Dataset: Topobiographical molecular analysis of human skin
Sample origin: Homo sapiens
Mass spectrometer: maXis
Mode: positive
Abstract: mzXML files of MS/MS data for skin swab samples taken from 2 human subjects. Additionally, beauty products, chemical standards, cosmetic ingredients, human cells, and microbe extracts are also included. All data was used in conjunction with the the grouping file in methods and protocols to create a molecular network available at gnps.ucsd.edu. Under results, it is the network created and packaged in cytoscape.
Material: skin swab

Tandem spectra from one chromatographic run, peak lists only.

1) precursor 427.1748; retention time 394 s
107.084|19
129.996|20
131.063|21
133.088|35
141.159|19
145.024|21
146.096|23
151.012|20
166.094|22
177.115|20
190.902|21
198.991|19
210.111|32
264.250|21
300.136|26
305.115|100
306.120|59
318.693|21
409.160|20
411.306|23
424.282|20
425.299|23

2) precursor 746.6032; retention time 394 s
133.086|23
177.110|16
211.142|15
216.942|15
256.137|17
271.261|28
315.288|20
337.086|16
371.245|15
374.181|17
401.348|15
427.148|16
483.375|42
547.316|21
547.348|15
571.468|18
693.491|15
713.475|15
729.535|100
730.538|39
731.543|28
737.929|17

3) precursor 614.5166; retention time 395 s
105.030|10
106.062|12
133.085|16
183.092|11
201.151|9
221.136|13
246.049|10
246.205|9
254.142|12
271.262|16
275.155|9
315.296|13
327.208|9
337.108|16
371.226|12
397.236|11
415.254|15
509.392|14
595.448|12
597.461|100
598.454|26
612.471|13

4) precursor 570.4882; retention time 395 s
133.086|30
177.112|20
199.126|17
207.051|18
221.139|20
230.148|11
243.161|23
265.162|14
271.259|10
283.174|12
299.245|10
315.289|17
331.198|10
371.228|32
421.350|10
538.839|9
551.410|12
553.429|100
554.436|33
555.431|13
560.377|9
568.439|17

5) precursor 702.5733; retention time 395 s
105.030|12
133.086|19
163.077|21
177.111|14
219.117|11
221.139|18
315.290|11
343.155|9
353.211|12
365.135|77
485.300|9
503.309|9
583.378|8
597.453|9
641.414|8
642.467|9
663.469|9
666.433|8
685.511|100
686.509|37
699.446|8
700.437|11

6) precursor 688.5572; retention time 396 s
133.087|34
149.098|13
161.116|17
177.111|45
213.222|17
221.139|26
257.246|14
258.259|15
293.205|13
301.276|16
309.181|16
315.286|14
345.293|20
353.217|14
503.314|14
526.390|13
671.494|100
672.497|31
673.506|15
673.978|14
685.509|21
686.494|27

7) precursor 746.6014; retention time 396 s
103.039|18
132.074|21
163.074|17
169.124|18
215.115|17
227.123|18
259.204|21
265.156|21
271.258|17
306.128|16
329.835|16
335.230|16
338.104|16
347.202|17
365.135|17
479.292|18
483.375|18
517.691|17
547.336|27
729.534|100
730.539|57
731.544|21

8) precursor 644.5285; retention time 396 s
133.086|36
149.062|10
161.138|9
177.111|15
187.110|16
221.139|12
257.247|17
265.164|34
266.172|12
271.266|13
301.184|9
301.272|27
365.134|21
441.271|15
445.365|10
459.279|14
608.412|14
627.466|100
628.470|36
629.475|9
637.940|10
642.383|13

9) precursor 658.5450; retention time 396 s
112.083|5
114.134|5
131.089|6
177.114|12
221.139|13
271.265|7
315.292|7
337.109|8
356.244|6
365.139|6
387.230|6
397.242|6
425.299|6
426.234|6
459.277|12
460.287|8
536.861|6
621.408|6
639.427|9
641.481|100
642.486|32
643.494|10

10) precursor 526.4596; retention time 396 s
133.087|23
155.104|7
177.110|15
199.129|9
220.207|6
221.137|20
271.268|7
272.271|8
315.287|7
327.201|19
466.384|7
494.304|7
494.333|13
507.360|6
507.384|10
508.373|10
509.346|6
509.405|100
510.409|25
511.412|6
523.361|7
524.407|8

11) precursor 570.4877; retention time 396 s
103.055|11
113.136|12
131.091|14
133.085|25
161.120|23
177.110|20
221.136|39
262.139|13
271.262|17
315.183|14
315.288|21
327.050|12
371.226|31
372.226|21
473.023|12
521.666|13
538.350|25
551.820|13
553.433|100
554.433|39
555.436|25
568.439|20

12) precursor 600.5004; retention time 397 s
133.087|33
170.198|5
177.113|19
213.222|7
221.139|19
257.250|16
261.112|8
265.165|10
271.262|8
301.271|12
309.190|10
345.300|8
353.213|9
365.134|10
415.253|16
517.372|26
518.371|19
539.412|6
583.442|100
584.441|25
585.452|7
598.463|7
